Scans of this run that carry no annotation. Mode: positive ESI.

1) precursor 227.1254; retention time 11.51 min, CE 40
strong (>30%): 227.124 90.977 84.960
medium (5-30%): 214.065 212.984 194.973 180.957 158.964
weak (<5%): 198.968 102.971

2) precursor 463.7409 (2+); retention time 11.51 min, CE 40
strong (>30%): 502.329 463.741 443.163 440.738 425.153 310.915 86.097
medium (5-30%): 576.509 575.504 503.332 478.329 449.150 444.168 441.240 433.309 426.156 369.989 351.978 337.206 328.926 319.194 313.205 309.623 300.963 292.905 267.613 254.926 236.915 184.074 163.016 158.928 125.000 95.086 81.070 71.074 67.055

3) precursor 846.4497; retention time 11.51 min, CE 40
strong (>30%): 523.174 214.139 176.924
medium (5-30%): 846.446 800.451 538.223 482.194 464.186 300.984 250.961 232.950 219.966 194.934 184.073 160.930 158.913 142.919 86.097
weak (<5%): 524.169 523.264 421.140 408.384 300.945 240.928 202.940 67.055

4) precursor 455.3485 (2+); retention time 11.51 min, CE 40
strong (>30%): 337.205 319.194 311.189
medium (5-30%): 600.506 599.503 591.504 502.328 473.199 441.142 427.184 423.297 395.303 351.221 338.209 337.273 329.200 320.198 317.179 315.147 311.255 293.179 214.183 203.023 185.013 161.029 154.942 136.931 95.086 93.071 90.977 84.960 83.086 81.070 79.055 69.070 67.055

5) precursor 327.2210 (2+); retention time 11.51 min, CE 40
strong (>30%): 331.216 313.205
medium (5-30%): 337.205 327.223 319.195 317.179 314.209 310.310 295.195 95.086 81.071 67.055 56.966
weak (<5%): 345.234 197.119 93.070 71.953

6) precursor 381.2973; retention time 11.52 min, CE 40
strong (>30%): 367.252 349.242
medium (5-30%): 368.255 350.245 236.922 232.928 162.921 158.928 84.960 56.965
weak (<5%): 254.931 250.938 214.883 171.032 110.976 97.968 71.953

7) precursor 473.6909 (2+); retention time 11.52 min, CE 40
strong (>30%): 585.145 473.691 362.237
medium (5-30%): 586.148 492.194 363.240 350.237 348.221 337.204 332.226 319.194 256.905 238.894 232.929 225.043 220.884 215.216 192.889 154.942 136.931 84.960
weak (<5%): 455.188 455.118 362.886 340.925 296.937 295.573 284.899 274.916 252.127 223.065 214.918 210.968 210.900 186.923 158.928

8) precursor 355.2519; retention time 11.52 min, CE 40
strong (>30%): 341.237
medium (5-30%): 342.240 323.225 285.010 268.979 214.952 91.058 73.048 56.966
weak (<5%): 323.187 286.011 90.977 71.953

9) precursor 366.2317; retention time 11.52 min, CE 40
strong (>30%): 366.231 338.236 84.960
medium (5-30%): 339.241 336.221 320.226 318.211 232.928 214.016 158.928 56.965
weak (<5%): 334.204 321.230 300.975 250.939 109.991 102.970 96.984 90.977

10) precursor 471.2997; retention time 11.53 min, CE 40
strong (>30%): 369.268 351.257
medium (5-30%): 471.297 427.187 425.293 387.278 383.284 370.272 214.009 90.977 86.097 56.966
weak (<5%): 313.204 288.922 131.001 112.991 84.960 71.952

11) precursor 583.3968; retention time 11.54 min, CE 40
strong (>30%): 583.396
weak (<5%): 565.542 412.303 300.961 288.921 232.929 225.043 214.917 186.923 158.928 95.086 90.977 86.097 84.960 81.070 69.070 67.055 56.965 55.055

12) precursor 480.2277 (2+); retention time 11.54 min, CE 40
strong (>30%): 457.726 457.225 350.893 90.977
medium (5-30%): 577.521 464.243 463.742 456.719 449.145 448.836 430.877 412.863 400.947 336.886 321.211 313.204 301.092 300.959 300.917 282.905 232.928 224.939 220.935 214.918 210.899 206.929 192.889 188.918 163.016 154.942 136.931 125.000 95.086 87.100 86.097 71.086

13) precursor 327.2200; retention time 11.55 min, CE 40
strong (>30%): 313.205
medium (5-30%): 327.222 319.195 317.179 314.209 310.310 295.195 56.966
weak (<5%): 232.929 217.099 197.120 95.086 84.960 81.071 71.952 67.055

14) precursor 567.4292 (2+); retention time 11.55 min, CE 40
strong (>30%): 478.329 337.205 319.195 86.097
medium (5-30%): 502.330 479.334 419.255 399.264 398.762 351.221 338.208 320.198 313.205 311.313 300.961 283.283 163.016 125.000
weak (<5%): 312.316 284.286 282.275 184.074

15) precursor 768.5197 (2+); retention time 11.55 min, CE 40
strong (>30%): 184.074
medium (5-30%): 779.478 778.469 759.572 758.570 599.503 502.329 478.329 474.199 473.198 455.186 319.193 306.279 216.941 216.914 210.967 172.953 154.942 136.931 125.000
weak (<5%): 780.480 337.206 307.281 300.980 228.978 192.957 185.077 170.057

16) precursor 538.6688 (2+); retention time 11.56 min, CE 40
strong (>30%): 585.145 524.257 492.195 232.928
medium (5-30%): 862.418 586.148 525.261 510.280 493.198 492.845 474.835 473.129 394.299 362.888 362.236 350.238 319.195 283.283 282.276 256.905 250.939 238.895 220.884 218.950 214.918 213.592 210.900 204.933 192.889 186.923 158.928 84.960
weak (<5%): 462.182 455.120 392.283 176.939

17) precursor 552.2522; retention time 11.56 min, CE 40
strong (>30%): 524.257 250.939 232.928 158.928 84.960
medium (5-30%): 552.252 506.247 394.300 246.944 214.918 204.934 186.923 176.939
weak (<5%): 525.261 264.955 255.944 222.944 217.172

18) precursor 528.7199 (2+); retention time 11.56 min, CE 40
strong (>30%): 575.504 528.720 481.937 250.939 232.928 214.918 158.928 86.097 84.960
medium (5-30%): 843.525 842.523 576.507 533.315 515.299 502.330 478.330 463.740 443.163 425.152 337.204 328.926 319.196 310.915 300.955 292.905 246.945 204.934 198.969 186.923 180.958 176.938 163.016 162.947 125.000 95.086 81.071

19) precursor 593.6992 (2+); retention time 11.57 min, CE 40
strong (>30%): 310.310
medium (5-30%): 611.894 593.699 575.503 327.337 311.314 309.326 250.939 232.928 214.918 186.923 158.928 86.097
weak (<5%): 972.475 502.329 478.327 362.887 310.916 213.359 204.933 84.960

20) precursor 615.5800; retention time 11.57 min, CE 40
strong (>30%): 615.581
weak (<5%): 216.923

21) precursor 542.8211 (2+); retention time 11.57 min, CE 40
strong (>30%): 529.320 511.312 492.843 474.833 282.905 250.939 232.928 214.918 213.375 84.960
medium (5-30%): 547.327 506.862 501.326 483.246 430.874 412.864 380.896 362.886 344.878 300.967 300.922 246.945 204.934 186.923 176.939 158.928 104.108
weak (<5%): 542.820 515.861 510.852 236.922 222.900 102.971 90.977 86.097

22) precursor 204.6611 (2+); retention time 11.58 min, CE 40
strong (>30%): 197.654 188.648 176.938 158.928 130.933 84.960 58.066
medium (5-30%): 208.964 206.659 204.661 198.156 194.949 191.023 190.954 189.150 177.043 177.007 162.959 158.996 148.944 148.079 144.949 90.977 70.981 57.071 56.966
weak (<5%): 213.667 209.162 207.161 173.012 140.985 135.117 121.101 102.971 98.975 55.055

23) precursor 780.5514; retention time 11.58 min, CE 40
strong (>30%): 780.558 721.478 597.485 146.982 86.097
medium (5-30%): 722.481 598.494 575.503 300.948 210.970 184.074 154.942 136.931 125.000 109.102 95.086 85.102 83.086 81.070 71.086 71.074 69.071 67.055 57.071 55.055
weak (<5%): 475.207 474.205 473.201 457.196 456.195 172.954 123.118 107.086 93.071 79.055 56.050

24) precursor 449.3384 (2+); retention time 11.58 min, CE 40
strong (>30%): 449.341 354.897 336.887 206.929 188.918 160.923
medium (5-30%): 467.351 466.847 426.725 426.221 425.717 350.902 319.196 318.877 300.967 286.899 250.939 232.928 224.940 214.918 186.923 178.934 158.928 154.941 136.931 84.960
weak (<5%): 368.914 362.888 337.209 282.905 220.946 204.935 132.929 90.977 86.097 62.457

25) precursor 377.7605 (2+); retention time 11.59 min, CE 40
strong (>30%): 395.302 377.760 232.928
medium (5-30%): 396.304 393.287 381.899 363.889 354.231 283.194 251.942 250.938 233.931 215.921 214.917 204.933 186.923 176.938 158.997 158.928 98.976 84.960 56.966
weak (<5%): 398.272 375.277 362.886 345.878 339.118 336.221 246.945 234.928 187.926 159.931 97.029 85.964 85.029 57.071

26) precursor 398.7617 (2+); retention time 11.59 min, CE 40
strong (>30%): 478.329 337.205 319.194 86.097
medium (5-30%): 479.332 419.255 338.208 320.198 313.205 184.073 163.016 125.000 71.074 56.966
weak (<5%): 502.331 351.221 295.194 110.975 57.071

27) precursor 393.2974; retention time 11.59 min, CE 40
strong (>30%): 393.297
medium (5-30%): 377.761 250.939 232.928 214.918 158.928 84.960
weak (<5%): 380.898 378.263 376.288 366.269 364.918 362.887 348.259 346.908 337.205 319.195 300.983 283.196 281.173 264.954 246.944 204.934 186.923 176.939 174.007 98.976 56.966

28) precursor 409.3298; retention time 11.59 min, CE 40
strong (>30%): 362.886 250.939 232.928 214.918 158.928 84.960
medium (5-30%): 409.328 395.303 380.897 377.292 344.876 337.205 319.194 246.944 213.957 204.934 186.923 176.939 56.966
weak (<5%): 393.286 387.192 386.184 376.902 317.179 233.932 154.942 136.931 86.097

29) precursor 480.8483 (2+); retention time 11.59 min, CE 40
strong (>30%): 457.726 457.224 350.893 206.929 188.919
medium (5-30%): 577.517 466.845 464.243 458.224 449.340 449.152 448.835 412.863 400.947 354.897 336.887 319.194 313.205 301.092 282.905 250.939 232.929 224.940 220.934 214.918 210.899 192.889 163.016 160.923 154.942 136.931 125.000 95.086 90.977 86.097 84.960

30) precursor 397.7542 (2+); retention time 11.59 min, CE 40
strong (>30%): 478.329 337.205 319.194 86.097
medium (5-30%): 351.221 313.205 184.074 163.015 125.000 71.074 56.966
weak (<5%): 502.329 419.256 57.071

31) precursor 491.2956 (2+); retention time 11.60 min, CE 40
strong (>30%): 491.294 350.167 232.928
medium (5-30%): 458.857 380.897 362.886 362.237 351.678 351.175 350.668 339.221 337.205 321.210 319.195 250.939 217.233 214.918 204.934 186.923 170.997 158.997 158.928 110.976 98.976 95.086 85.029 84.960 81.070 69.071
weak (<5%): 476.869 350.237 219.052 176.939 147.031 97.029 73.029

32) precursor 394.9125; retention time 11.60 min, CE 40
strong (>30%): 366.268 250.939 232.929 213.952 186.923 158.928 84.960
medium (5-30%): 392.286 381.268 381.055 378.764 378.262 376.287 367.270 366.915 364.252 363.111 362.885 348.906 348.257 338.867 300.980 300.940 297.064 279.054 264.868 253.075 236.922 214.917 213.979 204.933 188.022 176.939 174.007 81.070 56.966

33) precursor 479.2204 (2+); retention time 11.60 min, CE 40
strong (>30%): 456.719 456.217 163.016 125.000 86.097
medium (5-30%): 575.504 473.128 463.742 457.224 455.712 420.260 400.946 366.879 337.206 319.195 313.206 309.090 300.084 298.985 250.938 236.921 232.928 210.899 192.889 184.074 181.026 164.019 158.928 154.942 136.931 95.086 87.100 81.071 71.086 71.074 67.055

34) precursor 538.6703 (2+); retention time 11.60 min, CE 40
strong (>30%): 585.145 492.195 232.928
medium (5-30%): 862.422 586.148 525.260 524.258 493.198 492.843 474.833 473.131 455.118 394.300 362.237 350.237 300.962 256.905 250.939 238.895 220.884 214.918 204.934 192.889 186.923 158.928 84.960
weak (<5%): 510.278 462.184 362.886 332.226 319.195 296.938 284.899 274.915 210.900 176.938

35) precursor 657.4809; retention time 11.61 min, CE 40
strong (>30%): 339.223 337.205 321.210 319.194 300.990 300.948 232.929 214.919 84.960 56.966
medium (5-30%): 375.222 165.145 107.117 67.055 50.998

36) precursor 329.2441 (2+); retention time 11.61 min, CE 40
strong (>30%): 339.220 337.205 329.243 321.211 319.194 232.928 197.119 158.928 149.012 131.002 95.086 84.960 81.070 67.055 56.966
medium (5-30%): 338.209 320.197 315.214 315.145 300.975 250.938 214.918 203.024 198.127 197.654 197.621 185.012 121.101 109.101 97.101 93.070 83.086 79.055 69.071 57.071 55.055

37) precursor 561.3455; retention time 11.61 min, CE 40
strong (>30%): 533.314 515.303 84.960
medium (5-30%): 547.330 529.317 501.325 497.295 492.197 487.307 300.981 256.904 250.939 238.895 232.929 214.918 204.933 186.924 158.928 102.971 56.966
weak (<5%): 519.335 493.194 428.892 362.886 362.232 319.199 246.944 220.883 192.889 188.919 86.097 81.071 71.952 57.071

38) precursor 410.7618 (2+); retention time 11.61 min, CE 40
strong (>30%): 502.329 337.205 319.195 86.097
medium (5-30%): 504.342 503.331 397.302 396.304 387.692 387.191 382.898 364.885 351.221 339.220 338.208 321.210 320.198 318.184 317.177 250.939 234.929 232.928 214.917 186.923 184.074 163.015 158.928 151.075 125.000 109.065 95.086 84.960 81.070 71.074 69.071 67.055

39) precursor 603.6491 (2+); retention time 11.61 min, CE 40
strong (>30%): 715.105 585.146 492.195 232.929
medium (5-30%): 992.387 716.114 622.155 586.151 585.510 580.195 493.199 492.845 474.834 473.133 455.121 362.889 362.238 350.237 300.954 256.906 250.939 238.896 221.690 221.669 220.886 214.918 204.935 192.890 186.923 176.939 158.928 111.254 104.108 95.086 86.097 84.961

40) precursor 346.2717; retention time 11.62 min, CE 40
strong (>30%): 346.272
medium (5-30%): 250.939 232.928 158.928 84.960
weak (<5%): 332.930 318.913 301.913 300.966 300.193 252.939 251.943 246.944 234.929 233.932 224.941 222.943 218.950 216.920 215.922 214.918 206.931 205.938 204.934 188.920 187.928 186.923 185.046 177.942 176.939 170.022 160.924 159.932 85.964 56.965 55.055

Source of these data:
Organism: Triticum aestivum
Mass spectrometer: Thermo Q Exactive HF-X Orbitrap
Run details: material: grain; strain: Zhoumai 22; extract: 80% methanol; method: positive polarity, C18; chromatography: Reversed phase; Thermo Hypersil GOLD C18 (100 x 2.1mm, 1.9um); cultivar: ZM22
Study: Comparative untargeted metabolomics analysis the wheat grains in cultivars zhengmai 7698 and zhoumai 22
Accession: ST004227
